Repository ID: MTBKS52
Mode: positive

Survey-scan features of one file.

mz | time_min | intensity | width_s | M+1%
182.194 | 16.13 | 3.1e1 | 4 | -
535.497 | 16.13 | 2.2e1 | 3 | -
136.019 | 16.13 | 1.6e1 | 15 | -
731.702 | 16.13 | 1.5e1 | 4 | -
576.539 | 16.13 | 5.0e1 | 3 | -
522.489 | 16.13 | 3.7e1 | 6 | -
603.554 | 16.13 | 3.5e1 | 4 | -
556.579 | 16.13 | 3.2e1 | 4 | -
601.536 | 16.13 | 3.1e1 | 3 | -
693.704 | 16.13 | 1.8e1 | 6 | -
100.012 | 16.13 | 1.7e1 | 10 | -
384.337 | 16.13 | 1.6e1 | 7 | -
928.253 | 16.13 | 1.3e1 | 5 | -
660.631 | 16.14 | 4.8e1 | 7 | -
672.614 | 16.14 | 3.5e1 | 5 | -
633.596 | 16.14 | 3.3e1 | 7 | -
686.651 | 16.14 | 3.2e1 | 5 | -
516.453 | 16.14 | 1.3e1 | 7 | -
543.449 | 16.14 | 1.3e1 | 4 | -
681.709 | 16.14 | 1.2e1 | 5 | -
568.571 | 16.15 | 5.2e1 | 4 | -
534.492 | 16.15 | 3.5e1 | 4 | -
629.558 | 16.15 | 3.3e1 | 4 | -
702.671 | 16.15 | 3.0e1 | 4 | -
680.678 | 16.15 | 2.4e1 | 4 | -
140.967 | 16.15 | 6.8e0 | 3 | -
512.514 | 16.16 | 3.9e1 | 5 | -
647.616 | 16.16 | 2.7e1 | 5 | -
549.501 | 16.16 | 2.5e1 | 4 | -
441.329 | 16.16 | 1.4e1 | 4 | -
557.588 | 16.16 | 1.3e1 | 6 | -
652.662 | 16.17 | 4.2e1 | 8 | -
520.480 | 16.17 | 3.0e1 | 7 | -
613.601 | 16.17 | 2.1e1 | 3 | -
335.285 | 16.17 | 1.7e1 | 4 | -
142.991 | 16.17 | 1.3e1 | 5 | -
536.517 | 16.18 | 5.0e1 | 15 | -
662.663 | 16.18 | 4.2e1 | 3 | -
600.542 | 16.18 | 3.8e1 | 9 | -
577.551 | 16.18 | 3.7e1 | 4 | -
692.699 | 16.18 | 3.7e1 | 6 | -
631.584 | 16.18 | 3.0e1 | 5 | -
401.290 | 16.18 | 2.8e1 | 3 | -
565.535 | 16.19 | 3.9e1 | 6 | -
644.614 | 16.19 | 3.6e1 | 4 | -
584.504 | 16.19 | 2.6e1 | 3 | -
542.553 | 16.19 | 2.2e1 | 4 | -
665.419 | 16.19 | 1.5e1 | 5 | -
590.565 | 16.19 | 5.0e1 | 4 | -
141.980 | 16.19 | 3.0e1 | 5 | -
629.573 | 16.19 | 2.8e1 | 7 | -
445.304 | 16.19 | 2.1e1 | 6 | -
518.470 | 16.19 | 2.0e1 | 7 | -
519.467 | 16.19 | 1.6e1 | 4 | -
497.469 | 16.19 | 1.5e1 | 4 | -
146.984 | 16.20 | 4.1e1 | 4 | -
688.670 | 16.20 | 3.5e1 | 13 | -
496.486 | 16.20 | 2.8e1 | 4 | -
706.715 | 16.20 | 2.5e1 | 10 | -
681.670 | 16.20 | 2.3e1 | 5 | -
523.489 | 16.20 | 2.3e1 | 3 | -
273.171 | 16.20 | 1.5e1 | 6 | -
599.617 | 16.20 | 1.1e1 | 6 | -
616.565 | 16.21 | 5.1e1 | 7 | -
630.583 | 16.21 | 4.7e1 | 13 | -
574.529 | 16.21 | 4.5e1 | 15 | -
548.516 | 16.21 | 4.4e1 | 11 | -
649.635 | 16.21 | 3.1e1 | 7 | -
563.526 | 16.21 | 3.1e1 | 4 | -
663.648 | 16.21 | 3.0e1 | 5 | -
556.561 | 16.21 | 2.7e1 | 7 | -
514.530 | 16.21 | 2.0e1 | 4 | -
284.298 | 16.21 | 1.5e1 | 5 | -
105.958 | 16.21 | 1.3e1 | 9 | -
589.525 | 16.22 | 3.8e1 | 4 | -
603.554 | 16.22 | 3.3e1 | 5 | -
508.481 | 16.22 | 2.7e1 | 4 | -
141.000 | 16.22 | 2.7e1 | 10 | -
182.965 | 16.22 | 2.2e1 | 4 | -
484.377 | 16.22 | 1.7e1 | 4 | -
112.516 | 16.22 | 1.5e1 | 5 | -
638.666 | 16.23 | 3.9e1 | 6 | -
587.515 | 16.23 | 2.8e1 | 7 | -
684.629 | 16.23 | 2.7e1 | 3 | -
627.544 | 16.23 | 2.4e1 | 5 | -
661.626 | 16.23 | 2.2e1 | 4 | -
512.413 | 16.23 | 1.8e1 | 5 | -
339.350 | 16.23 | 1.8e1 | 8 | -
145.955 | 16.23 | 1.7e1 | 8 | -
136.024 | 16.23 | 1.4e1 | 3 | -
529.415 | 16.23 | 1.4e1 | 4 | -
758.719 | 16.23 | 1.3e1 | 3 | -
619.589 | 16.24 | 4.8e1 | 12 | -
581.579 | 16.24 | 3.9e1 | 8 | -
656.605 | 16.24 | 3.3e1 | 8 | -
385.292 | 16.24 | 3.0e1 | 6 | -
583.593 | 16.24 | 3.0e1 | 4 | -
675.654 | 16.24 | 3.0e1 | 7 | -
511.501 | 16.24 | 2.6e1 | 6 | -
413.272 | 16.24 | 2.5e1 | 5 | -
545.458 | 16.24 | 1.9e1 | 4 | -
507.473 | 16.24 | 1.7e1 | 10 | -
562.526 | 16.24 | 5.1e1 | 7 | -
644.598 | 16.24 | 4.9e1 | 4 | -
638.644 | 16.24 | 4.7e1 | 9 | -
535.491 | 16.24 | 2.5e1 | 7 | -
549.510 | 16.24 | 2.4e1 | 6 | -
140.994 | 16.24 | 2.3e1 | 5 | -
440.363 | 16.24 | 1.8e1 | 5 | -
839.571 | 16.24 | 1.7e1 | 5 | -
614.531 | 16.25 | 3.7e1 | 9 | -
537.509 | 16.25 | 2.8e1 | 11 | -
702.687 | 16.25 | 2.7e1 | 6 | -
498.498 | 16.25 | 2.5e1 | 10 | -
693.683 | 16.25 | 2.0e1 | 4 | -
533.478 | 16.25 | 2.0e1 | 5 | -
482.461 | 16.25 | 1.8e1 | 4 | -
223.985 | 16.25 | 1.5e1 | 2 | -
571.587 | 16.25 | 8.1e0 | 6 | -
668.610 | 16.26 | 3.6e1 | 3 | -
184.989 | 16.26 | 3.5e1 | 12 | -
520.487 | 16.26 | 2.8e1 | 3 | -
628.584 | 16.26 | 2.8e1 | 4 | -
525.518 | 16.26 | 2.5e1 | 4 | -
546.499 | 16.26 | 2.2e1 | 3 | -
472.482 | 16.26 | 1.1e1 | 3 | -
658.618 | 16.27 | 4.1e1 | 9 | -
565.545 | 16.27 | 3.4e1 | 3 | -
217.100 | 16.27 | 2.4e1 | 6 | -
452.388 | 16.27 | 1.4e1 | 5 | -
709.493 | 16.27 | 9.1e0 | 4 | -
182.190 | 16.28 | 4.1e1 | 16 | -
111.522 | 16.28 | 2.5e1 | 6 | -
506.465 | 16.28 | 2.0e1 | 4 | -
557.466 | 16.28 | 1.7e1 | 5 | -
609.608 | 16.29 | 4.0e1 | 8 | -
672.647 | 16.29 | 3.5e1 | 6 | -
534.490 | 16.29 | 3.1e1 | 5 | -
563.531 | 16.29 | 3.1e1 | 4 | -
696.640 | 16.29 | 2.6e1 | 4 | -
401.283 | 16.29 | 2.2e1 | 3 | -
101.008 | 16.29 | 8.1e0 | 7 | -
629.557 | 16.30 | 2.7e1 | 6 | -
243.887 | 16.30 | 2.6e1 | 6 | -
561.494 | 16.30 | 2.6e1 | 6 | -
424.363 | 16.30 | 2.4e1 | 4 | -
509.465 | 16.30 | 2.1e1 | 5 | -
559.492 | 16.30 | 1.9e1 | 5 | -
554.564 | 16.30 | 5.3e1 | 7 | -
526.527 | 16.30 | 4.5e1 | 12 | -
536.514 | 16.30 | 4.1e1 | 11 | -
674.647 | 16.30 | 3.9e1 | 7 | -
664.658 | 16.30 | 3.8e1 | 5 | -
700.648 | 16.30 | 2.9e1 | 4 | -
501.388 | 16.30 | 1.6e1 | 5 | -
717.703 | 16.30 | 1.5e1 | 10 | -
617.564 | 16.31 | 3.7e1 | 10 | -
143.959 | 16.31 | 3.5e1 | 8 | -
445.313 | 16.31 | 2.7e1 | 3 | -
182.960 | 16.31 | 2.1e1 | 8 | -
542.553 | 16.31 | 1.9e1 | 4 | -
310.318 | 16.31 | 1.5e1 | 4 | -
927.228 | 16.32 | 1.9e1 | 3 | -
553.549 | 16.33 | 3.6e1 | 7 | -
512.517 | 16.33 | 3.1e1 | 6 | -
651.650 | 16.33 | 3.0e1 | 4 | -
680.691 | 16.33 | 2.8e1 | 4 | -
625.640 | 16.33 | 2.3e1 | 3 | -
105.955 | 16.33 | 1.3e1 | 3 | -
524.507 | 16.34 | 4.3e1 | 11 | -
560.510 | 16.34 | 3.5e1 | 9 | -
569.571 | 16.34 | 2.9e1 | 6 | -
511.505 | 16.34 | 2.0e1 | 4 | -
555.560 | 16.34 | 1.8e1 | 4 | -
112.519 | 16.34 | 1.5e1 | 7 | -
616.564 | 16.35 | 5.0e1 | 3 | -
336.318 | 16.35 | 3.6e1 | 5 | -
692.682 | 16.35 | 3.3e1 | 8 | -
706.724 | 16.35 | 2.3e1 | 4 | -
585.497 | 16.35 | 2.2e1 | 7 | -
633.593 | 16.35 | 4.0e1 | 12 | -
628.566 | 16.35 | 3.2e1 | 6 | 65
670.618 | 16.35 | 2.7e1 | 3 | -
928.235 | 16.35 | 1.7e1 | 4 | -
519.462 | 16.35 | 1.6e1 | 12 | -
718.703 | 16.36 | 2.2e1 | 5 | -
599.512 | 16.36 | 2.1e1 | 6 | -
616.421 | 16.36 | 1.3e1 | 4 | -
624.640 | 16.37 | 5.0e1 | 10 | -
602.557 | 16.37 | 4.9e1 | 26 | -
146.984 | 16.37 | 4.4e1 | 27 | -
577.539 | 16.37 | 4.3e1 | 6 | -
676.653 | 16.37 | 4.2e1 | 6 | -
385.290 | 16.37 | 3.0e1 | 4 | -
716.681 | 16.37 | 2.2e1 | 5 | -
384.345 | 16.37 | 2.0e1 | 7 | -
140.996 | 16.37 | 2.0e1 | 8 | -
689.671 | 16.37 | 1.9e1 | 4 | -
595.597 | 16.38 | 4.3e1 | 11 | -
667.665 | 16.38 | 1.6e1 | 4 | -
542.420 | 16.38 | 1.6e1 | 4 | -
223.993 | 16.38 | 1.4e1 | 4 | -
646.623 | 16.39 | 4.8e1 | 5 | -
630.586 | 16.39 | 4.6e1 | 4 | 58
522.498 | 16.39 | 3.7e1 | 6 | -
539.521 | 16.39 | 3.0e1 | 9 | -
551.517 | 16.39 | 3.0e1 | 3 | -
399.309 | 16.39 | 2.9e1 | 7 | -
143.964 | 16.39 | 2.8e1 | 5 | -
654.619 | 16.39 | 2.5e1 | 6 | -
511.494 | 16.39 | 2.2e1 | 3 | -
217.105 | 16.39 | 2.0e1 | 8 | -
533.496 | 16.39 | 1.4e1 | 4 | -
607.577 | 16.40 | 4.8e1 | 5 | -
692.692 | 16.40 | 2.9e1 | 6 | -
672.640 | 16.40 | 2.7e1 | 4 | -
684.639 | 16.40 | 2.6e1 | 5 | -
584.597 | 16.40 | 2.5e1 | 6 | -
506.457 | 16.40 | 1.9e1 | 3 | -
616.569 | 16.41 | 4.8e1 | 3 | -
591.558 | 16.41 | 3.9e1 | 7 | -
102.126 | 16.41 | 2.4e1 | 8 | -
529.440 | 16.41 | 2.1e1 | 4 | -
339.342 | 16.41 | 1.7e1 | 3 | -
113.015 | 16.41 | 1.4e1 | 6 | -
576.548 | 16.41 | 5.1e1 | 6 | -
663.463 | 16.41 | 3.2e1 | 5 | -
625.625 | 16.41 | 3.0e1 | 8 | -
656.611 | 16.41 | 2.7e1 | 4 | -
466.421 | 16.41 | 2.2e1 | 5 | -
525.523 | 16.41 | 2.2e1 | 4 | -
509.481 | 16.41 | 2.1e1 | 7 | -
546.507 | 16.41 | 2.0e1 | 3 | -
648.631 | 16.42 | 5.1e1 | 7 | -
673.629 | 16.42 | 2.3e1 | 5 | -
473.332 | 16.42 | 2.0e1 | 3 | -
729.601 | 16.42 | 1.7e1 | 4 | -
105.955 | 16.42 | 1.6e1 | 11 | -
111.520 | 16.42 | 1.4e1 | 5 | -
715.187 | 16.42 | 1.4e1 | 4 | -
142.994 | 16.42 | 1.0e1 | 5 | -
463.386 | 16.42 | 1.0e1 | 4 | -
607.586 | 16.43 | 5.3e1 | 10 | -
593.575 | 16.43 | 5.2e1 | 27 | -
509.326 | 16.43 | 1.4e1 | 5 | -
507.449 | 16.43 | 1.4e1 | 4 | -
690.470 | 16.43 | 1.2e1 | 6 | -
453.783 | 16.43 | 1.0e1 | 4 | -
562.523 | 16.44 | 5.0e1 | 14 | -
357.260 | 16.44 | 3.7e1 | 10 | -
508.479 | 16.44 | 2.9e1 | 9 | -
549.498 | 16.44 | 2.4e1 | 6 | -
358.272 | 16.44 | 1.4e1 | 4 | -
149.021 | 16.44 | 9.1e0 | 4 | -
591.552 | 16.45 | 4.9e1 | 9 | -
563.518 | 16.45 | 3.7e1 | 3 | -
313.237 | 16.45 | 2.9e1 | 13 | -
702.679 | 16.45 | 2.6e1 | 9 | -
589.534 | 16.46 | 3.1e1 | 11 | -
633.605 | 16.46 | 2.7e1 | 5 | -
112.087 | 16.46 | 2.4e1 | 17 | -
380.341 | 16.46 | 2.1e1 | 10 | -
532.478 | 16.46 | 2.1e1 | 6 | -
571.599 | 16.46 | 1.7e1 | 4 | -
449.353 | 16.46 | 1.1e1 | 8 | -
534.502 | 16.46 | 4.0e1 | 7 | -
630.597 | 16.46 | 3.9e1 | 3 | -
601.529 | 16.46 | 3.4e1 | 8 | -
664.468 | 16.46 | 1.5e1 | 5 | -
634.610 | 16.47 | 5.3e1 | 4 | -
605.565 | 16.47 | 5.0e1 | 7 | -
182.187 | 16.47 | 4.7e1 | 3 | -
644.601 | 16.47 | 4.5e1 | 5 | -
548.509 | 16.47 | 4.1e1 | 6 | -
401.285 | 16.47 | 3.6e1 | 3 | -
385.296 | 16.47 | 2.9e1 | 4 | -
791.538 | 16.47 | 2.1e1 | 4 | -
733.541 | 16.47 | 1.8e1 | 5 | -
612.530 | 16.47 | 1.5e1 | 3 | -
725.643 | 16.47 | 1.3e1 | 4 | -
512.517 | 16.48 | 3.9e1 | 13 | -
526.529 | 16.48 | 3.5e1 | 3 | -
577.534 | 16.48 | 3.4e1 | 4 | -
184.989 | 16.48 | 2.7e1 | 3 | -
521.482 | 16.48 | 2.6e1 | 6 | -
625.640 | 16.48 | 1.7e1 | 5 | -
441.353 | 16.48 | 1.7e1 | 4 | -
510.498 | 16.49 | 3.1e1 | 5 | -
273.174 | 16.49 | 2.2e1 | 9 | -
464.412 | 16.49 | 1.5e1 | 3 | -
136.022 | 16.49 | 1.2e1 | 8 | -
565.553 | 16.50 | 3.8e1 | 3 | -
551.526 | 16.50 | 3.8e1 | 9 | -
560.506 | 16.50 | 3.4e1 | 8 | -
553.544 | 16.50 | 2.8e1 | 4 | -
654.584 | 16.50 | 2.6e1 | 4 | -
793.547 | 16.50 | 2.5e1 | 5 | -
582.579 | 16.51 | 5.1e1 | 7 | 48
610.617 | 16.51 | 4.7e1 | 5 | -
638.649 | 16.51 | 3.8e1 | 6 | -
626.650 | 16.51 | 2.8e1 | 6 | -
689.623 | 16.51 | 2.6e1 | 5 | -
399.300 | 16.51 | 2.2e1 | 4 | -
250.175 | 16.51 | 2.1e1 | 3 | -
408.350 | 16.51 | 1.6e1 | 3 | -
748.595 | 16.51 | 1.2e1 | 3 | -
662.642 | 16.52 | 4.8e1 | 13 | -
182.192 | 16.52 | 4.7e1 | 3 | -
603.552 | 16.52 | 4.1e1 | 7 | -
613.576 | 16.52 | 2.4e1 | 3 | -
547.477 | 16.52 | 2.3e1 | 6 | -
570.469 | 16.52 | 2.1e1 | 4 | -
112.089 | 16.52 | 1.9e1 | 9 | -
518.466 | 16.52 | 1.8e1 | 8 | -
703.703 | 16.52 | 1.5e1 | 3 | -
624.624 | 16.52 | 4.6e1 | 10 | -
139.989 | 16.52 | 2.5e1 | 6 | -
571.476 | 16.52 | 2.1e1 | 4 | -
111.520 | 16.52 | 1.0e1 | 3 | -
602.547 | 16.53 | 4.7e1 | 4 | -
686.661 | 16.53 | 3.3e1 | 4 | -
429.313 | 16.53 | 2.7e1 | 5 | -
507.471 | 16.53 | 1.6e1 | 5 | -
588.530 | 16.54 | 4.3e1 | 6 | -
686.632 | 16.54 | 3.5e1 | 7 | -
628.561 | 16.54 | 3.3e1 | 5 | -
705.488 | 16.54 | 2.4e1 | 5 | -
102.130 | 16.54 | 2.3e1 | 6 | -
484.379 | 16.54 | 1.7e1 | 4 | -
124.087 | 16.54 | 1.1e1 | 5 | -
616.566 | 16.55 | 4.2e1 | 11 | -
630.584 | 16.55 | 3.9e1 | 8 | -
643.586 | 16.55 | 2.7e1 | 4 | -
680.693 | 16.55 | 2.6e1 | 6 | -
520.487 | 16.55 | 2.2e1 | 3 | -
709.702 | 16.55 | 1.6e1 | 3 | -
111.520 | 16.55 | 1.0e1 | 3 | -
650.464 | 16.55 | 9.4e0 | 4 | -
636.625 | 16.56 | 5.3e1 | 5 | -
565.543 | 16.56 | 3.9e1 | 4 | -
638.637 | 16.56 | 3.5e1 | 4 | -
615.549 | 16.56 | 3.4e1 | 4 | -
567.560 | 16.56 | 3.3e1 | 7 | -
563.520 | 16.56 | 3.1e1 | 5 | -
648.621 | 16.57 | 5.2e1 | 4 | -
609.599 | 16.57 | 4.1e1 | 4 | -
676.655 | 16.57 | 4.0e1 | 6 | -
629.552 | 16.57 | 3.0e1 | 4 | -
539.526 | 16.57 | 2.7e1 | 4 | -
496.477 | 16.57 | 2.6e1 | 6 | -
677.634 | 16.57 | 2.2e1 | 4 | -
605.429 | 16.57 | 1.4e1 | 3 | -
406.330 | 16.57 | 4.9e1 | 29 | -
600.537 | 16.57 | 3.8e1 | 6 | -
688.676 | 16.57 | 3.0e1 | 6 | -
587.519 | 16.57 | 2.8e1 | 12 | -
611.616 | 16.57 | 2.6e1 | 5 | -
585.496 | 16.57 | 2.1e1 | 8 | -
517.445 | 16.57 | 1.6e1 | 6 | -
339.344 | 16.57 | 1.5e1 | 5 | -
568.574 | 16.58 | 5.3e1 | 22 | -
605.574 | 16.58 | 4.6e1 | 6 | -
624.631 | 16.58 | 4.5e1 | 11 | -
595.589 | 16.58 | 4.2e1 | 6 | -
536.519 | 16.58 | 3.8e1 | 5 | -
102.086 | 16.58 | 2.2e1 | 4 | -
689.640 | 16.58 | 2.0e1 | 3 | -
147.939 | 16.58 | 1.0e1 | 3 | -
660.619 | 16.59 | 4.5e1 | 4 | -
589.525 | 16.59 | 3.9e1 | 3 | -
526.522 | 16.59 | 3.7e1 | 10 | -
184.988 | 16.59 | 2.3e1 | 10 | -
171.143 | 16.59 | 1.0e1 | 6 | -
553.535 | 16.60 | 4.7e1 | 3 | -
579.555 | 16.60 | 4.5e1 | 15 | -
563.529 | 16.60 | 3.0e1 | 10 | -
613.527 | 16.60 | 2.8e1 | 5 | -
663.635 | 16.60 | 2.7e1 | 4 | -
708.688 | 16.60 | 2.2e1 | 5 | -
250.181 | 16.60 | 1.7e1 | 5 | -
173.080 | 16.60 | 1.2e1 | 11 | -
644.594 | 16.61 | 4.3e1 | 2 | -
602.544 | 16.61 | 4.2e1 | 5 | -
401.291 | 16.61 | 3.5e1 | 7 | -
600.533 | 16.61 | 3.5e1 | 5 | -
612.527 | 16.61 | 3.3e1 | 8 | -
443.335 | 16.61 | 2.5e1 | 5 | -
586.522 | 16.62 | 3.4e1 | 11 | -
560.508 | 16.62 | 3.3e1 | 4 | -
692.700 | 16.62 | 3.2e1 | 5 | -
623.628 | 16.62 | 3.2e1 | 7 | -
559.496 | 16.62 | 2.9e1 | 4 | -
484.477 | 16.62 | 2.0e1 | 6 | -
571.478 | 16.62 | 1.7e1 | 4 | -
607.576 | 16.62 | 4.4e1 | 5 | -
690.683 | 16.62 | 3.6e1 | 12 | -
552.540 | 16.63 | 5.3e1 | 3 | -
549.499 | 16.63 | 3.6e1 | 4 | -
599.506 | 16.63 | 3.1e1 | 8 | -
706.704 | 16.63 | 2.9e1 | 8 | -
